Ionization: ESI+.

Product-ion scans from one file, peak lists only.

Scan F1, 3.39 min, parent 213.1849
mz:213.185 ab:100

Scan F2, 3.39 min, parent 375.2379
mz:375.238 ab:100

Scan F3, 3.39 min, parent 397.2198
mz:397.220 ab:100

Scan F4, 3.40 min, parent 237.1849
mz:237.185 ab:100

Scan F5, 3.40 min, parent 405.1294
mz:405.129 ab:100

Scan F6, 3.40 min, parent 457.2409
mz:457.241 ab:100

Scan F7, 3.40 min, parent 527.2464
mz:527.247 ab:100

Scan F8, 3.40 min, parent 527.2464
mz:51.343 ab:5
mz:72.236 ab:31
mz:77.668 ab:6
mz:96.835 ab:42
mz:166.433 ab:5
mz:197.822 ab:6
mz:269.598 ab:5
mz:506.456 ab:6
mz:527.247 ab:100

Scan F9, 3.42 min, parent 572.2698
mz:568.275 ab:2
mz:572.270 ab:100

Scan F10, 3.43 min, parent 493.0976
mz:493.098 ab:100

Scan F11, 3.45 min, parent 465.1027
mz:465.103 ab:100

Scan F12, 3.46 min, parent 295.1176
mz:295.118 ab:100

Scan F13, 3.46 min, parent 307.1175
mz:307.117 ab:100

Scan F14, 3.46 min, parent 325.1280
mz:325.128 ab:100

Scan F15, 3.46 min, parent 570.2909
mz:570.291 ab:100

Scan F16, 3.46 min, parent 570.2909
mz:73.031 ab:68
mz:85.029 ab:37
mz:137.060 ab:63
mz:147.044 ab:43
mz:151.076 ab:44
mz:163.076 ab:69
mz:179.151 ab:26
mz:191.071 ab:61
mz:207.102 ab:33
mz:277.108 ab:41
mz:295.117 ab:98
mz:307.117 ab:100
mz:331.155 ab:58

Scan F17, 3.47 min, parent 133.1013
mz:133.101 ab:100

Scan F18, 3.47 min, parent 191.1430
mz:191.143 ab:100

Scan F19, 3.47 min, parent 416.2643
mz:416.264 ab:100

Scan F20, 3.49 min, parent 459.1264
mz:459.126 ab:100

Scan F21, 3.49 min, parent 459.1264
mz:51.014 ab:4
mz:143.003 ab:2
mz:439.395 ab:2
mz:459.127 ab:100

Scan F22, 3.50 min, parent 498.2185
mz:498.219 ab:100

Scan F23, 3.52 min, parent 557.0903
mz:557.090 ab:100

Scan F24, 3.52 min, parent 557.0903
mz:51.012 ab:7
mz:62.095 ab:8
mz:83.867 ab:8
mz:216.138 ab:8
mz:308.029 ab:16
mz:309.036 ab:23
mz:367.289 ab:7
mz:394.170 ab:8
mz:507.866 ab:8
mz:520.311 ab:8
mz:557.091 ab:100

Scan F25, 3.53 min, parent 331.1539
mz:327.158 ab:3
mz:331.154 ab:100

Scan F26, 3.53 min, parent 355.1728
mz:355.173 ab:100

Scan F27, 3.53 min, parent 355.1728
mz:73.047 ab:6
mz:91.058 ab:5
mz:174.021 ab:2
mz:224.989 ab:3
mz:355.173 ab:100

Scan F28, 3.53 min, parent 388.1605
mz:388.160 ab:100

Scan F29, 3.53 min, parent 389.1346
mz:389.135 ab:100

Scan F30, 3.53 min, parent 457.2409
mz:457.241 ab:100

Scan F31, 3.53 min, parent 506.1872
mz:506.187 ab:100

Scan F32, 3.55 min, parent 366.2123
mz:366.212 ab:100

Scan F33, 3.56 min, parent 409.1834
mz:409.183 ab:100

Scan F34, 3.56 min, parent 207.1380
mz:207.138 ab:100

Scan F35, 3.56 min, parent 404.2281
mz:404.228 ab:100

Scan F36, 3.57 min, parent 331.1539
mz:331.154 ab:100

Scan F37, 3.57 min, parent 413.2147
mz:413.215 ab:100

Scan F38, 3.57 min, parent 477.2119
mz:477.212 ab:100

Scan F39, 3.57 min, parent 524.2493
mz:524.249 ab:100

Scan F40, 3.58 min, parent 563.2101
mz:563.210 ab:100

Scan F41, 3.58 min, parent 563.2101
mz:87.014 ab:4
mz:136.150 ab:5
mz:176.790 ab:5
mz:366.128 ab:26
mz:494.822 ab:5
mz:563.211 ab:100

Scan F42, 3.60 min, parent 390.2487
mz:390.249 ab:100

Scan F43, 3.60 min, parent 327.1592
mz:325.162 ab:1
mz:327.159 ab:100

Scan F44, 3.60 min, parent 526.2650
mz:526.265 ab:100

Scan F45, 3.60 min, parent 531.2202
mz:531.220 ab:100

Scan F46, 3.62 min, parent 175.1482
mz:175.148 ab:100

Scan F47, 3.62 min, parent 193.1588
mz:193.159 ab:100

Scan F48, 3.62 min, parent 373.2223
mz:373.222 ab:100

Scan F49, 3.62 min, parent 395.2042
mz:395.204 ab:100

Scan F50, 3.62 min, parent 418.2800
mz:418.280 ab:100

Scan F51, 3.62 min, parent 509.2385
mz:508.232 ab:5
mz:509.239 ab:100

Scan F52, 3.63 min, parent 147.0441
mz:147.044 ab:100

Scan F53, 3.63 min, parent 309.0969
mz:309.097 ab:100

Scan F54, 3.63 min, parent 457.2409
mz:457.241 ab:100

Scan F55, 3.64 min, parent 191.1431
mz:191.143 ab:100

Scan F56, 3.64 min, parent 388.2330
mz:388.233 ab:100

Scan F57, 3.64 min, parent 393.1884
mz:393.188 ab:100

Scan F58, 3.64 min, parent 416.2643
mz:416.264 ab:100

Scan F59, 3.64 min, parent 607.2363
mz:607.236 ab:100

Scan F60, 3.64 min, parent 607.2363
mz:189.052 ab:20
mz:190.059 ab:2
mz:219.064 ab:2
mz:322.089 ab:2
mz:351.141 ab:3
mz:365.122 ab:13
mz:380.145 ab:21
mz:558.819 ab:2
mz:607.237 ab:100

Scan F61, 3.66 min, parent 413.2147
mz:413.215 ab:100

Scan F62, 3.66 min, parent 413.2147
mz:73.924 ab:1
mz:170.192 ab:1
mz:203.053 ab:2
mz:309.964 ab:1
mz:358.065 ab:2
mz:383.205 ab:2
mz:413.215 ab:100

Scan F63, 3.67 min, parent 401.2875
mz:401.287 ab:100

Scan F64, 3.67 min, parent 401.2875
mz:53.896 ab:1
mz:72.520 ab:2
mz:72.524 ab:1
mz:88.992 ab:1
mz:96.833 ab:3
mz:401.288 ab:100

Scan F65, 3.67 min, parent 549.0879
mz:549.088 ab:100

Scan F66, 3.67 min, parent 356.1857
mz:356.186 ab:100

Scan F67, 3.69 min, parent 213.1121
mz:213.112 ab:100

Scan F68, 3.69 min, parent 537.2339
mz:537.234 ab:100

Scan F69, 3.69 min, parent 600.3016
mz:600.301 ab:100

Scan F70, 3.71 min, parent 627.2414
mz:626.243 ab:17
mz:627.242 ab:100

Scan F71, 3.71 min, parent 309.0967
mz:309.097 ab:100

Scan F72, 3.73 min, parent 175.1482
mz:175.148 ab:100

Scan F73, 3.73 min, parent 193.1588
mz:193.159 ab:100

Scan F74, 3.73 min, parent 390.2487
mz:390.249 ab:100

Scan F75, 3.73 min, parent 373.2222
mz:373.222 ab:100

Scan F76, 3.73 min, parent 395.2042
mz:395.204 ab:100

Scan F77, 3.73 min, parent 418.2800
mz:418.280 ab:100

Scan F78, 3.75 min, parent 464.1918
mz:464.192 ab:100

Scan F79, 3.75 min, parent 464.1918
mz:147.044 ab:100
mz:165.054 ab:6
mz:287.055 ab:5
mz:288.058 ab:9
mz:291.086 ab:5
mz:309.097 ab:12

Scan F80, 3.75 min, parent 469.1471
mz:469.147 ab:100

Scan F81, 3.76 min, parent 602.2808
mz:602.281 ab:100

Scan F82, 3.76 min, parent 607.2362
mz:607.236 ab:100

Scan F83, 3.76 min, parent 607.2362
mz:85.973 ab:3
mz:159.980 ab:2
mz:171.041 ab:3
mz:189.052 ab:24
mz:219.064 ab:3
mz:270.127 ab:3
mz:351.140 ab:6
mz:365.120 ab:25
mz:380.144 ab:58
mz:380.190 ab:4
mz:381.153 ab:4
mz:419.434 ab:3
mz:460.381 ab:3
mz:607.237 ab:100

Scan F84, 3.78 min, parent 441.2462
mz:441.246 ab:100

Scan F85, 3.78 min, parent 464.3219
mz:464.322 ab:100

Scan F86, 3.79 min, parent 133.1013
mz:133.101 ab:100

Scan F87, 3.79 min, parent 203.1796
mz:203.180 ab:100

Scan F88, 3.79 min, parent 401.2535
mz:401.254 ab:100

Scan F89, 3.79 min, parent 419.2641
mz:419.264 ab:100

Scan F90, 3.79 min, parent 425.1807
mz:425.181 ab:100

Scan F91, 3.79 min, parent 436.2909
mz:436.291 ab:100
